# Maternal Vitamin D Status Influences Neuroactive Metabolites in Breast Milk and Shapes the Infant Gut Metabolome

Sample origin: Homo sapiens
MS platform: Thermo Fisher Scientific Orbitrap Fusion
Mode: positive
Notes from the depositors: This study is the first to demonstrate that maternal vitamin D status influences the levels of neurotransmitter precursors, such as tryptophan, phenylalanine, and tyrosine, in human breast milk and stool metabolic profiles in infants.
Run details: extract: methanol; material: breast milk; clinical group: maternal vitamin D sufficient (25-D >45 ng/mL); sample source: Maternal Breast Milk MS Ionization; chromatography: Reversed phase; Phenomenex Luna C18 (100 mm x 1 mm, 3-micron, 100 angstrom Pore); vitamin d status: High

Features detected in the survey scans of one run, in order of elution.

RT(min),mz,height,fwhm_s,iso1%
31.75,522.597,4.3e4,4,36
31.75,617.480,3.0e4,3,53
31.75,371.326,2.4e4,4,-
31.75,473.384,2.3e4,4,-
31.75,328.205,1.5e4,8,-
31.75,639.555,1.5e4,3,-
31.75,577.395,1.4e4,4,-
31.75,641.478,1.4e4,3,-
31.75,569.314,1.3e4,4,-
31.75,603.492,3.3e4,5,-
31.75,551.632,2.9e4,4,-
31.75,543.407,2.7e4,4,37
31.75,545.423,1.9e4,4,-
31.75,523.873,1.8e4,4,78
31.75,507.344,1.7e4,11,-
31.75,559.402,1.4e4,3,-
31.75,507.317,1.4e4,4,-
31.75,616.467,1.3e4,4,-
31.78,307.691,2.9e4,11,-
31.83,165.991,1.4e4,35,-
31.83,111.020,6.6e4,3,-
31.83,147.065,3.2e4,22,-
31.83,620.509,1.5e4,12,-
31.86,550.628,8.1e4,12,-
31.86,434.301,3.0e4,7,-
31.86,523.600,1.7e4,11,-
31.87,195.088,2.6e4,22,-
31.87,447.368,1.9e4,9,22
31.88,458.392,7.5e4,10,17
31.88,487.345,4.6e4,12,-
31.88,485.384,4.3e4,12,-
31.88,617.480,3.3e4,12,-
31.88,459.386,1.9e4,10,-
31.91,615.465,3.3e4,13,-
31.92,582.442,4.0e4,12,-
31.92,371.326,4.0e4,9,-
31.92,533.387,2.3e4,6,-
31.92,618.483,1.6e4,12,-
31.92,503.431,1.6e4,15,39
31.92,637.361,1.4e4,12,-
31.92,369.392,1.4e4,12,-
31.93,371.300,2.1e4,13,-
31.93,147.931,4.9e4,5,-
31.93,371.329,3.9e4,10,-
31.93,396.420,1.5e4,12,-
31.93,331.209,1.3e4,6,-
31.94,114.091,4.1e4,33,-
31.94,639.555,1.5e4,12,-
31.96,146.980,1.1e5,6,-
31.96,543.408,3.4e4,12,-
31.96,507.317,2.1e4,4,-
31.96,577.395,1.4e4,12,55
31.96,543.983,1.4e4,7,-
31.99,434.301,2.1e4,3,-
32.02,121.966,2.7e4,2,-
32.04,469.389,3.9e4,19,33
32.04,129.055,3.7e4,25,-
32.04,147.065,2.6e4,58,-
32.04,340.357,1.5e4,2,-
32.07,146.980,1.1e5,7,-
32.07,486.415,3.2e4,35,-
32.07,626.468,1.6e4,6,-
32.07,618.483,1.4e4,3,-
32.08,434.301,2.0e4,8,-
32.08,547.439,1.4e4,3,-
32.09,371.301,2.1e4,9,-
32.17,371.327,2.7e4,6,-
32.18,146.980,1.1e5,4,-
32.19,162.076,4.3e4,63,-
32.19,184.986,2.2e4,10,-
32.19,111.020,8.5e4,10,-
32.19,190.957,6.3e4,105,-
32.19,160.097,1.8e4,9,-
32.21,371.300,2.3e4,4,-
32.21,186.222,1.7e4,48,-
32.22,434.301,1.8e4,9,-
32.22,550.628,7.4e4,14,-
32.22,485.383,3.5e4,14,-
32.22,371.329,2.7e4,6,-
32.22,543.408,2.5e4,6,-
32.22,363.220,2.0e4,11,-
32.22,507.344,1.9e4,12,-
32.22,494.566,1.4e4,12,-
32.23,129.055,3.2e4,6,-
32.23,561.418,1.3e4,6,-
32.26,146.980,1.1e5,5,-
32.26,114.091,4.0e4,24,-
32.26,195.088,2.4e4,18,-
32.30,111.021,5.7e4,3,-
32.31,371.300,2.2e4,19,-
32.31,123.964,1.8e4,94,-
32.34,111.020,6.7e4,9,-
32.36,146.980,9.4e4,4,-
32.36,617.480,3.4e4,2,-
32.36,129.055,2.8e4,16,-
32.36,434.301,1.8e4,7,-
32.36,605.426,1.3e4,2,-
32.36,583.444,1.3e4,2,-
32.43,111.020,6.8e4,5,-
32.46,146.980,1.1e5,6,-
32.49,277.105,1.4e4,54,-
32.49,371.300,2.2e4,16,-
32.50,434.301,1.6e4,8,28
32.52,366.373,1.4e4,8,-
32.54,146.980,9.4e4,3,-
32.59,146.980,1.1e5,3,-
32.59,582.442,7.2e4,9,-
32.59,576.483,3.9e4,15,-
32.59,604.485,3.1e4,5,22
32.59,129.055,2.8e4,2,-
32.59,545.423,2.0e4,5,-
32.59,396.420,2.0e4,9,28
32.59,507.317,1.9e4,14,-
32.59,434.301,1.8e4,10,-
32.59,523.600,1.8e4,11,-
32.59,532.457,1.7e4,9,-
32.59,577.395,1.6e4,5,-
32.59,515.430,1.6e4,6,36
32.59,641.478,1.6e4,2,52
32.59,597.412,1.5e4,12,39
32.59,639.555,1.5e4,12,46
32.62,129.055,2.7e4,4,-
32.65,111.020,8.3e4,4,-
32.66,147.931,5.1e4,81,-
32.70,349.183,7.9e4,31,15
32.70,114.091,4.4e4,38,-
32.70,195.088,2.6e4,19,-
32.70,132.102,2.0e4,8,-
32.70,160.097,1.9e4,9,-
32.70,228.196,1.8e4,21,-
32.70,174.076,1.3e4,8,-
32.71,499.418,7.9e4,3,15
32.71,338.342,7.6e4,9,25
32.71,393.209,4.6e4,13,-
32.71,538.416,3.6e4,9,-
32.71,121.966,3.3e4,42,-
32.71,615.465,3.3e4,3,-
32.71,129.055,3.2e4,10,-
32.71,112.018,3.1e4,56,-
32.71,551.632,2.9e4,3,-
32.71,473.384,2.2e4,13,-
32.71,459.386,2.1e4,2,-
32.71,365.157,2.0e4,9,17
32.71,559.456,2.0e4,13,-
32.71,434.301,1.9e4,4,-
32.71,500.412,1.5e4,3,52
32.71,527.392,1.4e4,13,-
32.71,618.483,1.4e4,5,-
32.75,111.020,8.4e4,5,-
32.78,434.301,2.3e4,4,-
32.78,559.403,1.6e4,3,-
32.83,202.078,1.8e4,331,-
32.85,321.131,1.4e4,4,-
32.86,444.405,1.5e4,4,-
32.91,146.980,1.0e5,4,-
32.94,129.055,2.8e4,12,-
32.96,371.301,2.0e4,4,-
32.97,195.123,3.3e4,21,9
33.03,500.412,1.8e4,7,47
33.03,616.467,1.3e4,5,-
33.10,132.102,1.8e4,2,-
33.10,174.076,1.3e4,5,-
33.10,499.418,9.1e4,7,13
33.10,550.628,7.7e4,6,39
33.10,522.597,4.4e4,2,38
33.10,129.055,4.1e4,9,-
33.10,617.480,3.4e4,4,-
33.10,543.408,2.9e4,8,-
33.10,434.301,2.0e4,7,-
33.10,641.478,1.9e4,6,-
33.10,545.423,1.9e4,7,-
33.10,376.321,1.4e4,3,-
33.10,449.360,1.4e4,12,-
33.17,618.483,1.4e4,4,-
33.17,503.431,1.3e4,2,-
33.19,371.301,1.8e4,15,-
33.24,121.966,1.7e4,12,-
33.25,389.346,1.7e4,13,-
33.26,371.328,3.1e4,8,-
33.28,494.566,2.5e4,2,33
33.29,124.087,6.7e4,3,-
33.31,388.342,6.6e4,15,-
33.31,111.020,5.7e4,8,-
33.31,160.097,1.4e4,2,-
33.31,147.065,2.8e4,23,-
33.31,144.065,1.8e4,2,-
33.31,132.102,1.4e4,2,-
33.31,374.324,1.4e4,5,-
33.32,409.271,8.5e4,13,25
33.32,371.329,4.1e4,4,-
33.32,129.055,3.5e4,10,-
33.32,470.420,2.6e4,12,29
33.32,453.210,1.3e4,20,-
33.33,416.373,3.9e4,13,28
33.33,444.405,2.4e4,15,-
33.33,395.304,2.2e4,14,-
33.33,371.101,1.4e4,14,24
33.33,641.478,1.4e4,7,-
33.36,434.301,1.4e4,3,-
33.44,144.982,8.2e4,2,-
33.45,338.342,8.5e4,3,25
33.45,124.087,7.6e4,5,-
33.45,129.055,3.7e4,4,9
33.45,603.482,3.1e4,3,-
33.45,522.597,2.9e4,5,-
33.45,551.632,2.3e4,5,-
33.45,615.465,2.2e4,5,-
33.45,617.480,2.0e4,5,-
33.45,371.101,1.6e4,5,-
33.46,144.982,9.1e4,4,-
33.49,543.408,1.6e4,4,-
33.49,434.301,1.3e4,2,-
33.50,371.301,1.6e4,7,-
33.50,132.102,1.3e4,3,-
33.51,371.330,2.0e4,1,-
33.51,160.097,1.7e4,3,-
33.55,144.982,7.6e4,11,-
33.58,136.022,6.2e4,3,-
33.59,551.632,1.6e4,4,-
33.59,144.066,1.6e4,3,-
33.59,132.102,1.4e4,2,-
33.61,203.081,5.9e4,118,-
33.61,202.078,2.0e4,89,-
33.66,499.418,5.2e4,2,-
33.68,470.420,1.9e4,6,36
33.71,478.400,1.7e4,3,-
33.71,641.478,1.6e4,3,-
33.71,617.480,1.3e4,3,-
33.72,499.419,4.4e4,3,-
33.73,129.055,2.4e4,4,-
33.76,111.020,4.8e4,3,-
33.81,338.342,8.9e4,3,27
33.81,124.087,4.9e4,8,-
33.81,550.628,4.9e4,2,37
33.81,129.055,2.7e4,2,10
33.81,522.597,2.4e4,3,40
33.81,603.492,2.1e4,5,-
33.81,615.465,2.0e4,2,-
33.81,617.480,1.8e4,3,-
33.81,419.316,1.8e4,4,30
33.81,453.210,1.8e4,5,18
33.81,371.101,1.5e4,2,-
33.81,487.345,1.3e4,2,-
33.87,144.982,6.9e4,8,-
33.88,112.018,3.8e4,3,-
33.91,144.982,7.7e4,4,-
33.91,477.396,7.4e4,10,35
33.91,141.983,3.2e4,10,-
33.91,522.597,2.3e4,5,-
33.91,403.342,2.1e4,8,-
33.91,485.384,2.1e4,3,-
33.91,365.106,1.9e4,11,-
33.91,547.439,1.8e4,3,-
33.91,223.988,1.4e4,13,-
33.92,111.020,7.4e4,2,-
33.92,100.510,2.4e4,18,-
33.92,156.991,1.9e4,13,-
33.92,139.988,8.7e4,13,-
33.93,111.020,9.2e4,3,-
33.93,551.632,1.7e4,3,-
33.94,160.097,1.5e4,6,-
33.96,144.982,7.1e4,2,-
33.97,141.983,3.5e4,3,-
34.00,371.301,2.2e4,4,-
34.01,144.982,8.6e4,8,-
34.01,147.931,6.7e4,46,-
34.01,523.873,2.9e4,6,-
34.01,604.486,1.8e4,3,-
34.01,626.215,1.5e4,3,47
34.01,459.386,1.4e4,2,-
34.08,111.020,6.1e4,2,-
34.09,328.205,1.5e4,4,-
34.10,149.931,5.7e4,36,-
34.10,112.018,4.5e4,7,-
34.10,184.986,3.4e4,7,-
34.10,343.124,1.9e4,5,-
34.10,325.113,1.7e4,6,-
34.10,144.066,1.5e4,2,-
34.10,111.522,1.4e4,7,-
34.10,321.131,1.5e4,13,-
34.11,139.988,9.2e4,9,-
34.11,147.065,2.7e4,5,-
34.11,522.597,2.0e4,3,-
34.11,487.345,1.7e4,2,-
34.11,428.381,1.6e4,3,-
34.11,524.872,1.5e4,5,75
34.11,641.478,1.4e4,2,51
34.12,371.300,2.0e4,10,-
34.15,144.982,6.9e4,5,-
34.15,111.020,9.3e4,3,-
34.15,100.510,2.5e4,5,-
34.15,255.148,1.9e4,5,-
34.18,111.020,6.8e4,3,-
34.20,165.991,2.6e4,36,-
34.20,547.439,1.5e4,4,-
34.21,537.412,2.9e4,4,-
34.21,371.301,1.6e4,3,-
34.21,522.597,1.6e4,4,-
34.21,124.087,5.2e4,6,-
34.21,129.055,3.5e4,2,-
34.21,365.157,2.9e4,4,-
34.21,485.384,2.5e4,3,-
34.21,147.065,2.4e4,7,-
34.21,543.408,2.3e4,4,-
34.21,453.210,2.1e4,4,-
34.21,615.465,2.0e4,4,-
34.21,617.480,1.9e4,4,-
34.21,473.384,1.5e4,3,-
34.21,497.236,1.4e4,11,30
34.21,277.105,1.4e4,4,-
34.25,111.020,1.1e5,6,-
34.26,403.342,1.9e4,2,-
34.26,371.301,1.7e4,2,-
34.32,550.628,3.0e4,9,-
34.32,485.384,2.3e4,8,-
34.32,617.480,2.0e4,5,-
34.34,111.020,8.9e4,2,-
34.35,144.982,9.2e4,3,-
34.36,124.087,5.8e4,2,-
34.38,111.020,6.6e4,3,-
34.38,136.022,7.2e4,2,-
34.38,641.478,1.8e4,15,-
34.38,545.423,1.4e4,8,-
34.38,487.345,1.3e4,11,-
34.40,371.301,2.0e4,7,16
34.40,409.271,1.1e5,13,-
34.40,111.020,9.9e4,3,-
34.40,136.022,8.9e4,5,10
34.40,124.087,6.4e4,4,-
34.40,149.931,4.8e4,6,-
34.40,129.055,3.5e4,17,-
34.40,429.369,2.4e4,17,-
34.40,470.420,2.3e4,15,29
34.40,255.148,2.0e4,7,-
34.40,339.345,1.5e4,3,-
34.40,160.097,1.4e4,2,-
34.41,416.373,4.0e4,15,25
34.41,537.412,3.4e4,13,32
34.41,409.183,2.4e4,15,-
34.41,444.405,2.4e4,13,30
34.41,395.304,1.7e4,14,-
34.41,439.353,1.5e4,13,30
34.47,111.020,1.1e5,6,-
34.54,112.018,4.5e4,12,-
34.55,111.020,1.1e5,2,-
34.56,124.087,4.9e4,3,-
34.56,371.300,1.6e4,5,-
34.60,144.982,9.7e4,5,-
34.61,124.087,6.0e4,3,-
34.61,129.055,3.3e4,2,-
34.61,147.065,2.9e4,7,-
34.61,604.486,1.6e4,5,-
34.61,473.384,1.4e4,3,-
34.63,115.964,2.9e4,6,-
34.64,112.018,6.6e4,5,-
34.64,141.983,6.4e4,7,-
34.66,124.087,6.6e4,3,-
34.68,543.407,1.6e4,4,-
34.69,124.087,8.5e4,3,-
34.69,115.964,4.9e4,4,-
34.70,100.510,6.1e4,6,-
34.71,477.405,4.6e4,5,-
34.71,485.384,2.5e4,4,-
34.71,486.385,1.6e4,5,31
34.71,371.336,1.3e4,2,22
34.72,458.392,7.7e4,5,-
34.72,459.386,1.8e4,6,28
34.75,371.326,3.6e4,11,-
34.78,161.970,2.0e4,15,-
34.78,257.176,1.9e4,5,-
34.79,290.215,5.9e4,19,-
34.79,504.358,2.0e4,10,-
34.79,575.908,1.8e4,11,65
34.80,211.011,1.8e4,22,-
34.80,443.333,1.7e4,3,-
34.80,169.984,1.5e4,20,-
34.80,291.214,1.5e4,13,-
34.80,574.326,1.3e4,7,-
34.81,442.331,9.0e4,8,63
34.81,129.055,8.6e4,4,-
34.81,329.202,7.4e4,13,-
34.81,256.146,6.8e4,21,-
34.81,181.988,6.7e4,12,-
34.81,501.860,6.3e4,9,70
34.81,147.065,6.1e4,4,-
34.81,285.178,5.0e4,11,29
34.81,140.962,4.9e4,11,-
34.81,253.649,4.8e4,12,41
34.81,451.317,4.8e4,11,54
34.81,140.991,4.7e4,21,-
34.81,278.689,4.1e4,11,34
34.81,449.818,4.0e4,8,17
34.81,112.520,4.0e4,8,-
34.81,380.236,3.4e4,13,55
34.81,338.164,2.9e4,11,-
34.81,526.371,2.3e4,10,39
34.81,123.040,2.3e4,18,-
34.81,145.981,1.9e4,13,-
34.81,566.420,1.7e4,8,102
34.81,618.350,1.7e4,5,-
